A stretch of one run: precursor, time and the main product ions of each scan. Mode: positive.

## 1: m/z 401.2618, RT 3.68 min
217.113	24
221.093	16
222.108	16
225.101	13
228.957	17
257.130	13
261.134	100
283.151	14
381.207	14
399.237	20

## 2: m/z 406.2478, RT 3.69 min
205.130	17
209.133	80
230.078	17
247.097	18
261.136	100
263.113	18
285.194	25
315.121	18
403.210	17
404.273	20

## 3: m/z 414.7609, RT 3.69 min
195.119	82
207.048	98
217.137	70
263.111	100
270.165	70
317.045	73
322.147	75
350.187	80
362.104	87
376.292	73

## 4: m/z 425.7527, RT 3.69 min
196.082	42
227.073	40
252.091	44
284.691	61
286.147	49
297.060	42
356.139	69
369.149	40
403.208	100
407.253	50

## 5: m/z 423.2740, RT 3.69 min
170.063	78
177.114	72
179.124	99
214.054	72
243.971	71
287.146	100
321.126	88
339.154	72
403.705	86
408.162	71

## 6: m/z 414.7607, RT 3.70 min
214.103	93
225.103	80
233.122	85
259.112	92
264.149	96
272.131	85
283.175	100
375.206	95
378.923	90
379.883	77

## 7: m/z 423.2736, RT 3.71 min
184.137	59
202.102	41
213.116	57
221.174	41
243.115	45
277.132	35
306.149	41
322.154	39
336.238	40
403.204	100

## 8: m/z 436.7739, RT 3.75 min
238.052	71
257.016	100
308.148	68
312.033	60
319.164	86
389.684	59
392.171	64
392.919	59
397.175	59
434.291	77

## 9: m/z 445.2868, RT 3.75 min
177.115	72
196.083	73
243.089	71
262.127	97
263.124	98
287.154	70
309.185	75
324.112	81
425.221	100
425.729	75

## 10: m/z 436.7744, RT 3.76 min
177.112	84
221.144	63
256.082	63
282.947	74
285.073	94
292.121	67
310.210	61
324.183	65
362.135	100
397.147	66

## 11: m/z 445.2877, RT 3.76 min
170.138	96
186.145	84
193.081	98
210.152	74
298.032	71
318.107	71
327.209	64
397.170	69
411.878	69
425.726	100

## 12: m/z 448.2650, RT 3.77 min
233.026	68
248.129	65
262.158	66
263.129	60
306.151	62
336.213	66
350.183	100
350.664	77
353.664	62
437.237	97

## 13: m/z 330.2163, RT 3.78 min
210.178	20
216.122	29
235.116	100
240.156	34
254.048	16
254.175	15
288.118	18
310.100	20
313.222	72
314.234	18

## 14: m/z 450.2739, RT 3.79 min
181.134	34
225.130	34
303.166	38
306.223	33
316.284	38
344.170	36
361.262	38
447.242	100
447.747	74
448.242	34

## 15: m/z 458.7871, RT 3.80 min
175.120	50
229.159	100
299.996	57
340.706	50
365.740	50
375.199	49
398.183	51
431.113	50
440.304	50
442.221	59

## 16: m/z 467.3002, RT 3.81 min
217.108	63
227.056	69
264.108	66
291.082	57
300.082	56
305.174	100
312.039	54
393.738	56
432.274	53
448.249	67

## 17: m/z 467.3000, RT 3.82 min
224.123	74
226.003	65
241.152	63
335.132	100
337.170	64
371.134	58
447.249	82
447.734	80
449.228	65
464.249	58

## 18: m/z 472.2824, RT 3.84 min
197.131	73
220.117	56
261.029	56
262.982	52
285.192	60
326.168	58
330.122	67
366.235	51
447.233	61
469.240	100

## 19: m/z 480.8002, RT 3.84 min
170.064	90
200.062	80
232.145	85
252.179	81
255.120	100
276.970	92
277.015	86
344.662	88
402.172	81
478.117	84

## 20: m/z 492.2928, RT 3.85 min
289.979	41
349.178	45
435.222	50
455.717	46
465.422	43
469.254	59
478.169	43
479.239	52
481.268	100
490.710	59

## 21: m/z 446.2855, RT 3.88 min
189.124	55
201.124	100
225.135	16
240.164	72
258.171	55
259.134	19
276.160	18
303.697	19
329.138	15
426.739	20

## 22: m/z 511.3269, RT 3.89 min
196.097	65
199.122	62
223.153	58
259.102	66
290.118	60
331.172	100
349.183	57
351.023	57
391.193	62
398.260	63

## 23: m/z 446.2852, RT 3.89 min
189.125	38
201.125	100
240.159	45
241.119	12
241.165	13
258.165	22
259.055	12
276.154	20
301.994	12
371.142	12

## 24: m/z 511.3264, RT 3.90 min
177.114	100
184.041	33
185.091	32
279.135	40
283.174	44
310.005	36
310.945	44
315.131	46
357.105	34
392.216	34

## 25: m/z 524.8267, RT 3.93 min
185.097	76
221.149	81
249.159	67
286.102	67
303.150	100
334.727	67
363.127	94
375.203	85
435.144	90
491.750	71

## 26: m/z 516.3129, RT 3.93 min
213.087	44
232.118	63
334.175	56
337.111	64
401.260	54
428.161	53
479.652	48
513.271	100
513.807	47
514.779	49

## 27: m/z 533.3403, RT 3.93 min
177.111	56
198.145	53
221.137	69
243.139	51
295.130	63
324.111	49
371.238	100
391.208	52
454.153	51
507.272	53

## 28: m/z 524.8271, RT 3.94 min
201.118	91
214.975	100
285.083	95
320.192	91
425.151	86
441.141	79
443.194	82
463.241	77
510.938	79
522.229	83

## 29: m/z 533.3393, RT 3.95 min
237.197	73
269.192	82
284.084	95
306.098	82
400.090	76
405.136	92
440.169	75
481.260	73
513.286	80
531.317	100

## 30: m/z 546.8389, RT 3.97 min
188.129	73
227.008	72
283.177	100
302.140	71
313.086	68
318.997	67
375.198	69
526.745	71
528.184	66
545.227	64

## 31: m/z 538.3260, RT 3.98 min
250.141	29
285.146	29
290.102	28
293.125	29
321.099	28
381.069	30
476.249	37
535.295	63
535.355	51
535.789	100

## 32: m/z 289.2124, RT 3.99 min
194.158	35
210.151	12
211.180	21
212.087	9
229.193	11
239.179	15
241.963	11
254.177	100
255.178	34
271.204	10

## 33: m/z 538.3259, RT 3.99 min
213.127	88
299.179	70
330.152	58
376.177	58
378.895	66
386.127	93
393.077	73
425.219	75
535.798	66
536.297	100

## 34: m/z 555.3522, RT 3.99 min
221.134	91
243.119	86
289.144	68
311.201	100
318.168	86
325.138	79
371.239	76
372.054	71
377.930	73
395.095	72

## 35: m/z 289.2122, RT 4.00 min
189.113	9
193.172	28
194.156	51
210.147	9
213.155	11
223.093	9
225.054	12
239.178	16
254.176	100
255.182	28

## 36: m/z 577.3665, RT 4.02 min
177.115	100
213.128	42
221.142	61
289.209	47
349.137	40
353.210	42
439.145	45
557.298	42
567.292	45
575.309	44

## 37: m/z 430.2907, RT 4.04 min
234.144	34
254.093	14
254.173	16
258.141	18
266.174	100
267.176	27
284.184	65
394.263	29
412.285	33
430.286	18

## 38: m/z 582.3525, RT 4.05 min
166.091	67
237.193	66
306.211	65
369.153	70
381.135	68
414.224	71
466.237	66
566.317	75
580.319	84
580.823	100

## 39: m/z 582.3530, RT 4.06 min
210.123	45
313.211	100
348.149	50
382.667	56
399.908	52
446.246	47
495.091	49
525.287	57
534.187	59
579.307	72

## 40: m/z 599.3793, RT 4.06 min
221.144	45
265.162	44
311.198	100
382.252	54
407.005	59
413.203	51
425.248	46
435.257	44
476.302	45
595.326	48

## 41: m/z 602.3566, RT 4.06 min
192.102	66
199.103	82
221.137	86
306.151	100
308.177	71
312.199	64
328.214	75
463.656	66
513.198	65
567.292	70

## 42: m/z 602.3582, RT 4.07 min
196.084	81
221.137	90
222.141	90
240.181	84
263.139	97
309.058	93
375.192	100
435.251	83
507.481	78
552.328	88

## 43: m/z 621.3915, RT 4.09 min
166.089	52
177.113	90
221.136	100
230.986	48
239.139	43
283.171	78
323.195	92
325.098	51
439.928	43
540.010	45

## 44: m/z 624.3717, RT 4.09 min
221.139	14
232.125	14
243.126	17
281.199	12
297.178	25
323.198	19
328.202	18
502.215	14
622.033	100
622.115	13

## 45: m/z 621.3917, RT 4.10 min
177.109	100
185.099	85
278.134	71
303.206	75
331.168	72
342.055	91
367.207	72
403.200	81
415.987	70
555.989	80

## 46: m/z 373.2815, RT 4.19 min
175.119	63
198.188	20
280.191	20
295.234	42
296.224	89
336.262	16
338.249	75
339.251	20
355.266	25
373.280	100

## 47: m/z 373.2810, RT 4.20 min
175.118	12
229.073	8
252.232	10
296.228	30
297.222	7
336.276	9
337.275	7
338.245	43
355.276	18
373.279	100

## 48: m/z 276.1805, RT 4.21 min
174.129	100
176.144	12
194.157	16
203.054	8
206.130	7
212.166	11
216.162	7
217.048	8
221.075	9
240.159	35

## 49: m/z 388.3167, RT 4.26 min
179.166	18
190.154	16
214.156	24
254.169	20
268.190	69
269.200	49
286.202	37
352.295	100
353.300	36
388.312	36

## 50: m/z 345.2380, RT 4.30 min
182.079	6
236.160	10
254.178	16
266.172	100
267.177	15
268.188	5
284.184	23
285.190	9
310.195	5
345.239	10

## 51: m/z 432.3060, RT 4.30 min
234.143	60
238.151	16
259.146	19
268.190	100
269.198	53
284.184	16
286.197	44
287.198	16
396.283	34
414.290	24

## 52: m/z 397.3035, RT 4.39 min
196.132	5
210.146	100
211.152	14
228.152	5
243.197	8
258.142	4
267.162	5
296.257	5
341.243	4
382.265	5

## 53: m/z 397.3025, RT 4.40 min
175.121	8
176.125	6
210.147	100
227.169	10
244.065	6
282.128	6
322.237	7
359.197	6
381.283	16
382.269	16

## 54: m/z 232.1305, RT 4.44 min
191.090	100
204.050	63
222.227	89

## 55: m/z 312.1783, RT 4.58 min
185.071	20
186.075	17
197.125	17
220.173	23
268.125	15
273.010	22
293.223	16
294.178	15
299.077	23
312.174	100

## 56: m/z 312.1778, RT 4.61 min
170.011	10
202.090	8
203.119	7
232.100	6
238.249	20
280.199	6
284.118	8
292.143	8
294.164	7
312.174	100

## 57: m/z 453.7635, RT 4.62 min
215.101	6
221.099	6
230.105	17
236.104	13
245.107	21
272.185	6
294.164	30
300.163	13
309.169	100
309.668	23

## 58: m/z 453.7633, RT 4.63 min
218.035	7
221.098	7
230.105	12
236.104	14
245.111	25
294.164	23
300.163	19
309.168	100
309.672	28
310.174	8

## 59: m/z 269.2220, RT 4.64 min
167.994	15
199.042	14
199.183	20
210.100	100
211.108	34
235.210	19
238.056	10
238.099	36
240.149	8
260.153	14

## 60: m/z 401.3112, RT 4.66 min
175.124	12
254.174	13
322.239	14
324.253	49
364.261	16
366.275	26
367.290	13
382.278	20
399.295	38
401.314	100

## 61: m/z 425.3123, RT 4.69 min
175.119	8
215.176	6
233.191	6
266.127	10
322.287	9
362.274	7
366.258	10
408.284	23
409.287	7
425.312	100

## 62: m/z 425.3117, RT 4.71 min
175.116	4
209.188	5
233.189	5
251.199	9
365.278	5
366.268	10
392.295	4
408.286	25
409.317	12
425.312	100

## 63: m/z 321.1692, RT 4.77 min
229.115	13
237.042	11
266.145	11
268.123	12
286.134	100
287.144	11
292.126	12
296.151	14
304.141	44
310.131	50

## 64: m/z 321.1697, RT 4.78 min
229.112	26
231.030	17
268.123	33
286.132	100
287.139	18
292.120	28
304.147	40
305.145	16
306.169	19
310.132	45

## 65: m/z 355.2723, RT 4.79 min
175.122	39
252.232	24
287.112	8
295.243	11
296.221	100
297.225	17
313.251	14
321.216	8
338.245	13
355.273	62

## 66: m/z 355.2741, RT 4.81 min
175.122	37
216.122	12
286.153	10
295.184	14
296.170	10
296.226	100
297.228	29
304.143	18
338.249	37
355.276	94

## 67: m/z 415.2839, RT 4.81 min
199.109	25
236.165	18
266.180	100
267.182	27
280.193	62
284.187	47
285.189	17
298.204	34
330.118	29
369.275	22

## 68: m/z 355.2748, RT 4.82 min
175.121	55
251.224	21
252.237	24
294.209	59
296.225	81
296.254	16
297.228	27
338.246	18
353.262	51
355.276	100

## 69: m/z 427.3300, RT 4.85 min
175.120	12
217.194	7
235.210	9
350.267	29
351.274	11
392.297	28
393.294	7
409.319	100
410.321	28
427.327	14

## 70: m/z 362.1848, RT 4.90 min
185.011	78
203.022	100
221.034	88
248.117	84
258.125	33
276.193	64
277.195	51
285.096	65
313.059	43
351.146	41

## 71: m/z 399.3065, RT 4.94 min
189.167	52
198.117	42
217.128	100
254.178	54
270.698	42
279.259	51
285.123	57
323.248	69
364.258	53
381.274	79

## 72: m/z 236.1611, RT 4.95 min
168.003	11
176.012	13
178.119	100
191.144	16
206.077	13
219.086	18

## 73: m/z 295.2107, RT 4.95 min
171.911	36
173.134	29
185.010	31
193.058	33
195.116	33
215.157	58
235.138	41
239.175	44
240.161	100
245.052	29

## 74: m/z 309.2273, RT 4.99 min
190.153	8
194.155	14
210.151	8
214.155	11
228.161	15
239.174	16
240.159	100
241.163	13
257.185	8
258.173	12

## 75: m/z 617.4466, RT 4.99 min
235.117	29
240.160	59
254.180	14
258.162	17
324.264	100
325.269	28
342.275	45
428.292	13
599.439	13
617.444	83

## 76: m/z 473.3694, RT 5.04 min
263.054	20
273.040	16
286.202	7
287.054	11
304.212	6
330.132	7
396.313	9
429.187	22
438.325	12
473.368	100

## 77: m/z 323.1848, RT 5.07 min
231.030	65
235.063	37
245.043	36
249.037	28
261.042	37
270.137	44
286.170	50
288.149	64
306.159	83
312.144	100

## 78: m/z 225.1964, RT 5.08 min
179.127	9
182.077	6
223.221	10
225.198	100

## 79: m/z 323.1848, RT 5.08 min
217.050	55
231.031	43
249.039	46
263.050	34
286.166	33
288.153	81
298.164	44
306.160	100
307.240	89
312.145	95

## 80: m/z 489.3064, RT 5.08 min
235.118	19
275.251	8
293.260	9
302.257	11
320.273	27
364.259	12
427.304	20
445.318	32
446.321	11
489.304	100

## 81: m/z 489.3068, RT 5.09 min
235.118	31
275.248	8
320.272	20
364.259	19
420.254	9
427.305	26
428.307	9
445.317	40
446.315	8
489.307	100

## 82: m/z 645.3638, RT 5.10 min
273.041	39
341.277	29
348.168	28
397.202	42
415.217	36
425.160	31
429.190	100
430.191	40
447.207	35
585.336	29

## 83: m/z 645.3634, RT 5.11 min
273.044	51
326.192	95
329.279	38
338.195	96
339.197	92
340.202	43
369.290	66
429.190	100
430.193	48
585.342	54

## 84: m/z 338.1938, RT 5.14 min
170.014	11
184.069	10
195.974	11
222.192	11
234.183	12
254.176	62
281.208	13
307.142	12
332.150	10
338.191	100

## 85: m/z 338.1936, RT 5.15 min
193.052	12
208.174	9
213.100	10
222.105	11
224.011	10
229.110	16
249.229	12
256.260	12
320.182	13
338.197	100

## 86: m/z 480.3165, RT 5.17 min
209.189	25
262.220	12
292.228	30
304.226	29
322.238	100
323.240	34
335.219	12
370.257	27
393.301	12
459.318	20

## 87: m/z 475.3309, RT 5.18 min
283.208	6
350.268	23
391.303	6
392.293	44
393.292	15
394.293	7
409.317	11
457.321	69
458.322	17
475.329	100

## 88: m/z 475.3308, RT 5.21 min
175.123	5
350.269	28
392.291	29
397.285	7
409.325	16
412.352	5
457.316	41
458.320	14
473.313	7
475.329	100

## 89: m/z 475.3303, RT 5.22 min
349.282	11
350.266	36
392.287	40
393.300	11
409.316	19
411.336	10
440.297	12
457.322	77
458.322	12
475.329	100

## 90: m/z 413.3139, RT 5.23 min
186.126	28
187.109	60
266.249	46
341.278	64
342.281	28
349.287	26
369.310	47
378.277	23
395.296	49
413.310	100

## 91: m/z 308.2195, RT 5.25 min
179.111	14
193.163	14
210.186	15
239.182	11
240.159	48
254.174	14
259.173	13
266.181	20
296.232	100
297.214	15

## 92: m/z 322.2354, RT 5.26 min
190.160	36
202.104	16
214.158	19
228.157	18
239.175	16
240.157	100
241.172	26
258.178	16
266.173	41
284.185	24

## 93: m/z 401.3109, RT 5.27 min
175.118	16
226.213	5
324.252	29
325.259	9
342.265	11
366.275	32
367.275	10
383.299	14
384.299	7
401.312	100

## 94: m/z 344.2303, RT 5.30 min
212.166	23
216.138	19
217.122	24
228.157	18
234.146	34
239.173	24
240.159	100
241.164	37
266.179	81
267.181	21

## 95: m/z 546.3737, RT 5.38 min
211.182	7
239.176	5
240.159	3
253.191	12
254.175	100
255.179	14
258.172	5
271.201	18
272.186	10
289.211	9

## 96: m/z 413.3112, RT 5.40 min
175.121	30
250.216	7
292.263	9
308.255	8
336.252	8
351.315	10
354.263	43
355.267	10
378.279	7
413.313	100

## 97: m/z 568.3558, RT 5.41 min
240.158	6
276.160	5
293.184	84
294.184	17
298.163	41
299.169	5
340.206	5
448.273	4
550.349	19
568.356	100

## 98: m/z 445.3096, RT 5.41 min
188.148	32
227.053	19
251.198	29
297.088	20
299.202	44
337.020	66
366.295	20
397.310	54
442.349	38
445.309	100

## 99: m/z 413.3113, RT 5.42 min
175.121	26
237.106	5
292.264	8
338.266	9
339.270	6
354.263	65
355.268	16
396.284	5
411.184	8
413.312	100

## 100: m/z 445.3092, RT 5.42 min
215.177	15
239.053	18
299.204	25
315.709	16
337.022	67
361.294	15
393.081	30
397.312	15
443.330	23
445.311	100

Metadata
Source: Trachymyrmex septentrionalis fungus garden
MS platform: maXis
Extract: dichloromethane/methanol
Method: C18 reversed phase, ESI, maXis Q-TOF
Material: fungus garden
Dataset: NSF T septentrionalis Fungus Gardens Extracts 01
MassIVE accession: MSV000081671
